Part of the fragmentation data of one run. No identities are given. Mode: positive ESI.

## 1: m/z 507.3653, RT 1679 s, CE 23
91.903 15
106.896 15
144.999 13
276.956 15
326.674 16
372.746 14
421.812 14
461.307 15
507.365 100

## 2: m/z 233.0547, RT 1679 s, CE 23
65.967 8
68.032 9
79.910 9
119.104 10
129.954 9
133.927 10
153.117 9
166.870 9
233.054 100

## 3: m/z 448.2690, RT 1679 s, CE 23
60.071 62
67.084 63
73.882 64
140.855 62
255.891 77
430.149 100

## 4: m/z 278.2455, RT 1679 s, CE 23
116.973 45
216.220 52
237.755 47
275.918 47
278.245 100

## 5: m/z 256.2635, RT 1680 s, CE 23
256.263 100

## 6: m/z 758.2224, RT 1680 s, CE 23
221.085 13
239.095 16
281.051 31
299.062 100
341.018 13
355.070 47
359.028 33
415.037 43
429.089 58
503.107 48

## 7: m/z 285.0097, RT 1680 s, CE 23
72.027 61
131.114 62
138.090 57
202.066 100

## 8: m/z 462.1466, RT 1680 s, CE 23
70.970 86
126.033 98
348.842 91
423.948 100

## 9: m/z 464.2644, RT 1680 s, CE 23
90.976 86
90.996 86
124.885 98
130.101 87
149.936 90
349.040 100
381.348 85

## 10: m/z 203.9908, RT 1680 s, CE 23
79.968 17
91.119 17
140.093 16
203.991 100

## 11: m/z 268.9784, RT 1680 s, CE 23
76.030 100
129.866 95
218.915 91
249.097 88

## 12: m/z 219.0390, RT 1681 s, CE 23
126.073 14
219.038 100

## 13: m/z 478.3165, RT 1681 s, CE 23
198.049 100
219.847 79
237.107 75
299.724 86
416.746 78

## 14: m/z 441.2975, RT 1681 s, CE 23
83.060 10
195.163 8
202.066 16
379.232 10
441.296 100

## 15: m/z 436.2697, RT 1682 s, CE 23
130.027 100
371.908 97
378.112 94
405.312 99

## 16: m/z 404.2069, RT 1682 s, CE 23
52.168 84
75.324 97
88.978 100
89.388 95
184.071 91
187.566 92
340.760 86
392.508 92

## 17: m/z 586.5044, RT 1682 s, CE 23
101.936 42
152.838 47
186.828 57
202.089 100
240.128 54
347.027 57
425.819 48
489.933 55

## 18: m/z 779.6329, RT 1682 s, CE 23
184.074 100
541.865 29
544.563 27
631.684 46
688.375 29
779.633 49

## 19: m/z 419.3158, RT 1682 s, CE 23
75.117 82
91.264 78
97.845 93
133.271 96
143.744 96
156.509 91
159.442 81
183.236 100
246.644 90

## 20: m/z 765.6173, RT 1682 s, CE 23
88.978 18
104.924 16
107.967 19
126.952 16
184.073 100
202.089 29
332.360 17
389.029 16
660.878 15
672.710 16

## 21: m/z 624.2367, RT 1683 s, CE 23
79.886 67
136.907 52
143.126 59
202.089 100
221.085 85
239.095 66
239.128 55
383.975 54
522.628 53
572.304 55

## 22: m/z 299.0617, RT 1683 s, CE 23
51.921 69
150.871 63
227.087 61
299.062 100

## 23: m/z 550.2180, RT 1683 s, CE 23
65.076 100
132.873 100
215.212 97
350.726 96
432.184 88
460.991 92

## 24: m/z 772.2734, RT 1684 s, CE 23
168.979 62
184.073 61
202.089 100
221.084 59
299.063 60
590.941 79
591.964 81
625.621 60

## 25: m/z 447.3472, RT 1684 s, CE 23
74.002 81
123.955 94
143.040 97
281.043 90
429.147 100
437.778 87

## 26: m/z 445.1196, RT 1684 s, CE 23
55.944 43
90.958 52
339.154 51
359.028 100
390.188 43

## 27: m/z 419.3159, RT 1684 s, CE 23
87.834 96
91.679 94
126.457 91
131.611 100
383.681 84
398.061 79

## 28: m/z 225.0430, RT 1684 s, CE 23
81.872 40
93.101 48
225.043 100

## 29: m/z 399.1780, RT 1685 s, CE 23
68.949 1
172.122 1
316.959 2
399.178 100

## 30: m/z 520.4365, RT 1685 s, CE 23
202.978 88
283.875 92
402.694 99
441.962 100

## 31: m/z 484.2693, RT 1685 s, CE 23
147.909 75
181.898 90
347.233 84
350.290 75
484.275 100

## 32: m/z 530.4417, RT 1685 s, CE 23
58.829 63
71.195 62
77.657 76
139.250 68
167.870 62
208.363 77
229.655 79
249.035 70
250.391 100
356.928 68

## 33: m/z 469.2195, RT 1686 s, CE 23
52.950 28
64.966 24
68.051 27
73.891 28
88.978 28
123.833 27
237.996 29
347.799 26
432.466 28
469.220 100

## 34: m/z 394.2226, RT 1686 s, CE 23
179.920 86
323.886 83
361.275 100
366.424 94

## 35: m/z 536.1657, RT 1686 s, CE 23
84.993 26
86.111 33
269.177 31
281.053 58
299.062 100
415.039 63
503.108 63
514.506 35

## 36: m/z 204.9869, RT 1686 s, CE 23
88.978 17
91.030 11
104.035 10
106.919 11
141.171 10
204.987 100

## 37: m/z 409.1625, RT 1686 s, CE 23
73.014 24
73.927 20
75.044 24
128.072 25
150.929 22
409.162 100

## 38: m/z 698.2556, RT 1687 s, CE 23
96.928 51
96.932 53
133.001 58
221.086 67
239.095 83
295.104 95
313.114 63
369.122 100

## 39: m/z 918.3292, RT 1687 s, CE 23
157.827 79
179.984 67
215.900 89
275.289 75
295.870 73
325.114 100
621.805 84
816.234 69

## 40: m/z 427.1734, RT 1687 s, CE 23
68.058 14
95.962 16
158.002 12
167.105 12
396.472 15
427.171 100

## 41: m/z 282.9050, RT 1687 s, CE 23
54.583 89
56.246 100
63.054 97
76.446 89
82.415 95
86.252 93
89.659 98
93.193 100
155.377 92
180.600 90

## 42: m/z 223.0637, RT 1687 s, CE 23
51.823 20
61.506 21
66.599 24
78.481 22
84.351 22
167.555 19
179.853 26
223.063 100

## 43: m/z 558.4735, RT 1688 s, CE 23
59.331 86
79.219 73
82.420 86
84.757 81
88.882 83
95.900 85
110.291 88
113.349 75
114.177 88
274.591 100

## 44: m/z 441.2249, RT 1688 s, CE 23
62.912 4
73.059 5
75.879 4
121.034 4
170.824 4
239.976 4
294.836 4
430.359 4
441.225 100

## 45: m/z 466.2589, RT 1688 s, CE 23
50.627 100
60.679 96
61.885 84
109.175 83
278.967 76
278.990 86

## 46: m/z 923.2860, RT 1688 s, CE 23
271.299 10
301.063 10
548.845 10
637.646 11
923.287 100

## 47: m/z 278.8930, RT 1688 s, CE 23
66.929 100
78.972 87
219.750 100

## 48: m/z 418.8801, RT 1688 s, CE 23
52.966 74
58.925 73
70.075 75
147.056 75
173.069 75
361.327 76
361.687 72
363.171 75
367.959 100

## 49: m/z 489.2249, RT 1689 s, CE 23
53.123 6
71.527 6
79.137 6
86.812 7
109.169 7
167.808 6
179.452 6
208.087 6
306.457 6
489.226 100

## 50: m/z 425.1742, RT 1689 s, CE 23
55.919 30
76.972 27
100.124 35
119.038 26
167.910 31
298.080 38
325.791 28
425.175 100

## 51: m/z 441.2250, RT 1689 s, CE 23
85.058 81
249.747 90
313.306 100
372.410 76
380.026 74

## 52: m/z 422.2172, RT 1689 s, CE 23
72.989 81
73.904 80
101.122 87
367.259 88
395.675 84
396.790 92
414.679 100

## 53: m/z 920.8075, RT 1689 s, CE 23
255.112 72
325.113 100
361.383 69
376.007 67
428.992 68
487.577 78
493.995 86
663.566 84

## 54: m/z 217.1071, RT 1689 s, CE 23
60.089 13
101.096 17
145.890 14
155.070 30
196.210 16
199.996 14
203.785 13
217.107 100

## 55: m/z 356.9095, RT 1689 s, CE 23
58.070 44
66.051 46
73.047 95
91.057 64
95.919 43
127.034 47
153.967 47
202.087 60
215.072 48
287.009 100

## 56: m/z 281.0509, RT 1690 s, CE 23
70.065 36
132.821 37
138.920 37
207.878 40
233.003 44
281.051 100

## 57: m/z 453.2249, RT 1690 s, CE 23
88.978 34
96.914 25
136.939 25
147.895 25
453.226 100

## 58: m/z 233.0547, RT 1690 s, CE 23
64.051 13
81.954 15
88.978 24
160.863 12
233.054 100

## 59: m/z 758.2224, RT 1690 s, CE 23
149.045 15
221.085 19
239.095 17
281.051 36
299.062 100
355.070 49
359.028 35
415.037 45
429.089 55
503.107 55

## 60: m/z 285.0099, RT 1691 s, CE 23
90.906 88
124.098 91
124.963 100

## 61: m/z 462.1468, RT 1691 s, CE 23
52.029 90
57.930 84
158.990 96
174.030 99
258.250 89
286.938 85
357.232 100

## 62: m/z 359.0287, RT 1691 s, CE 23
63.910 87
170.172 92
202.038 100
207.821 87
286.237 96

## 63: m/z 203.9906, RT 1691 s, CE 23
187.863 14
203.990 100

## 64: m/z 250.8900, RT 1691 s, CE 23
51.075 58
64.006 53
68.922 59
135.081 100
197.191 62
231.129 61

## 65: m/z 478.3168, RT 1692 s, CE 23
158.853 77
171.002 86
184.888 88
206.092 77
278.218 100
342.323 83
447.737 96
463.967 88

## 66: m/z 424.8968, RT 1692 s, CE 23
59.072 90
84.044 96
147.868 100
274.024 96

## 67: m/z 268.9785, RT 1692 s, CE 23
50.039 90
89.103 91
125.932 100
133.828 97

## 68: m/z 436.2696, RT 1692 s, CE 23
86.018 85
157.187 88
173.120 77
220.168 100
382.157 88
416.345 99

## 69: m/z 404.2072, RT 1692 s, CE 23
51.074 71
59.078 61
100.890 62
202.066 100
203.838 67
284.099 63

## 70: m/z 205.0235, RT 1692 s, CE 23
88.978 25
128.143 12
202.066 22
205.023 100

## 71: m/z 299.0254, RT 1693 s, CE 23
123.839 96
235.246 98
271.336 94
278.055 100
280.098 96

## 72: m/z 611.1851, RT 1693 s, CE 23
146.035 30
178.176 31
239.952 27
317.775 29
355.070 51
356.071 55
357.067 61
358.068 100
558.177 29

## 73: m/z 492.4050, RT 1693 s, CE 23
329.943 96
366.328 100
406.111 91
406.775 94

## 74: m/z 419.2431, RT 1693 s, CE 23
80.049 90
80.052 87
80.114 86
174.818 78
297.056 88
331.750 82
414.795 100

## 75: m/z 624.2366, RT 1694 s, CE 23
107.099 56
174.159 61
188.799 58
202.089 100
239.096 60
258.285 50
285.804 50
295.103 97
423.303 55
452.345 54

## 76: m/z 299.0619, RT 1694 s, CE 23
95.898 45
120.015 49
133.156 57
211.217 50
299.062 100

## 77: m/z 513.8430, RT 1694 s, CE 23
69.909 86
76.033 80
101.957 77
115.913 86
129.046 100
163.875 77
170.054 88
508.225 94

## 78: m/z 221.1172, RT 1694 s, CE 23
68.038 9
68.985 10
90.977 32
221.117 100

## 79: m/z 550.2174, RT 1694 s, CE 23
73.924 95
121.042 88
128.102 94
128.994 90
201.899 89
209.852 83
215.123 85
336.995 90
462.191 100

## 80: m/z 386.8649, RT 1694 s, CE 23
94.859 100
222.119 78
226.002 77
259.106 100
272.746 80
311.868 82

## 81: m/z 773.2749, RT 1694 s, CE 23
188.094 87
203.069 85
217.886 100
313.063 93
332.663 84
334.869 95
427.652 94

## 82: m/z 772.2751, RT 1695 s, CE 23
99.902 79
119.999 76
140.954 78
310.178 88
342.156 73
392.069 72
460.155 74
733.287 100

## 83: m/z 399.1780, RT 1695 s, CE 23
55.562 2
57.496 2
62.880 2
73.650 2
73.778 2
188.843 3
242.821 2
399.178 100

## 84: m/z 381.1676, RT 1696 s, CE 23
82.893 5
85.943 6
90.106 7
190.223 6
217.992 7
248.285 6
312.860 8
340.824 6
366.260 6
381.167 100

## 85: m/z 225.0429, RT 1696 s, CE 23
131.172 32
167.150 32
221.812 32
225.043 100

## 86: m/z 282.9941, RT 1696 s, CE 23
54.285 100
56.723 94
72.562 96
91.334 89
94.381 94
99.304 95
102.353 93
106.722 96
125.049 99
210.044 97

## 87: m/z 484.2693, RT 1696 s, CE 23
57.073 73
259.274 78
308.708 69
436.288 71
484.276 100

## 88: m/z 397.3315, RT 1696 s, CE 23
51.978 19
54.930 19
60.902 18
229.750 18
397.332 100

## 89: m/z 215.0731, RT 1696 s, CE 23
71.885 33
133.178 33
186.922 56
215.073 100

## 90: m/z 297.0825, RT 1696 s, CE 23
106.860 100
119.932 89

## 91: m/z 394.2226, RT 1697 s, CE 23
71.063 100
150.049 100
212.194 94
214.233 95
275.317 98

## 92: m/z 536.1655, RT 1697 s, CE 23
88.978 55
157.387 53
159.524 51
163.637 51
281.051 57
299.061 100

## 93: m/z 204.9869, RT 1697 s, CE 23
88.978 16
193.003 9
204.987 100

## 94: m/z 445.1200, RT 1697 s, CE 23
54.922 36
72.016 34
87.969 36
89.876 39
143.972 37
188.177 34
200.015 36
272.149 39
290.957 36
359.029 100

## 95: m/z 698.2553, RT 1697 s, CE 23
221.085 56
239.095 62
268.138 37
295.103 100
351.079 43
369.121 78
511.066 40

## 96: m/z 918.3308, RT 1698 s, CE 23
199.767 90
264.766 90
276.014 86
364.061 90
504.248 88
559.638 85
612.425 100

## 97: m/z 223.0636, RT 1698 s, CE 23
65.885 18
106.063 20
213.063 23
223.064 100

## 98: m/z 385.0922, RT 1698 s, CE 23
76.940 15
113.152 16
132.972 17
188.197 17
346.375 18
385.091 100

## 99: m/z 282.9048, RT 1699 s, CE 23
86.106 83
100.117 69
153.864 79
214.248 100
221.170 93

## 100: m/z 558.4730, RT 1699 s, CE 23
121.948 80
130.013 100
193.240 79
203.954 81
204.969 78
451.965 69

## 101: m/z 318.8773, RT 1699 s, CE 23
51.316 88
62.402 79
82.087 84
87.661 85
88.978 98
105.685 83
121.655 81
203.063 100
233.350 100

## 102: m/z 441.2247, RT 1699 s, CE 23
109.954 5
132.136 4
328.147 5
441.225 100

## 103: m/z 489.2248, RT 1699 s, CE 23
78.965 12
108.928 10
195.130 9
274.195 10
348.876 11
400.985 12
418.995 17
458.313 12
478.910 10
489.225 100

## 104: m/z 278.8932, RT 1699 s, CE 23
59.084 91
91.950 99
98.927 100
118.039 90
131.052 95

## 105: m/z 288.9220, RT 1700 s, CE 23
60.354 28
72.797 27
83.821 31
90.977 80
92.759 23
220.934 100
280.067 25

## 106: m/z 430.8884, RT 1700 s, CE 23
91.057 44
164.889 35
178.202 31
361.028 100
391.902 31
393.426 33
394.806 33
416.256 33

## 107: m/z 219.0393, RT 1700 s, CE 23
50.011 17
149.872 20
151.895 21
202.992 20
219.038 100

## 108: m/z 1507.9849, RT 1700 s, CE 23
157.622 89
163.080 87
177.419 81
268.743 96
493.775 88
1225.326 91
1280.339 100

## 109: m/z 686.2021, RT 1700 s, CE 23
356.070 25
357.066 27
358.069 38
358.259 18
360.030 34
361.028 34
362.026 26
430.089 74
431.087 74
432.086 100

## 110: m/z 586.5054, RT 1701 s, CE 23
68.985 95
70.116 89
70.587 93
74.154 92
75.497 83
78.541 85
105.466 97
130.446 100
157.601 84
354.307 89

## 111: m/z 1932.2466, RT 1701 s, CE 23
215.153 75
276.964 81
381.395 72
724.538 76
789.442 77
1422.871 86
1698.106 89
1718.081 88
1883.783 100

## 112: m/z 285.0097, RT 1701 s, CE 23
50.367 75
57.396 84
69.307 100
90.255 79
119.288 100
178.221 93
184.354 78
237.374 98

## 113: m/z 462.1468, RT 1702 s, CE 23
52.000 77
64.273 84
80.798 73
149.773 77
290.443 100
334.010 76

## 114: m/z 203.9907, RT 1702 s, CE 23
61.917 16
125.964 16
144.850 14
167.110 18
202.066 29
203.990 100

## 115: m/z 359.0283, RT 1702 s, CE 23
64.059 83
188.965 90
303.093 78
325.403 83
347.395 100

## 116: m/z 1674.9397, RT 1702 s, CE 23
182.815 82
199.637 100
518.798 93
581.775 94
834.645 86

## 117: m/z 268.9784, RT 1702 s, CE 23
53.272 100
58.794 76
60.199 82
72.354 84
94.428 84
111.697 75
133.983 82
175.928 84
179.993 76
231.390 96

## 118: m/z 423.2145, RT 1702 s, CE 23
68.974 12
73.895 11
111.938 10
128.959 10
137.138 10
183.027 10
188.982 11
210.981 11
276.142 11
423.214 100

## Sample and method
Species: Homo sapiens
Acquired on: Thermo Orbitrap Exploris 240
Run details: strain: HFF-hTERT fibroblasts; treatment: HCMV infection (TB40/E-GFP); material: cultured fibroblast cells; time: 72 hours post infection
Project: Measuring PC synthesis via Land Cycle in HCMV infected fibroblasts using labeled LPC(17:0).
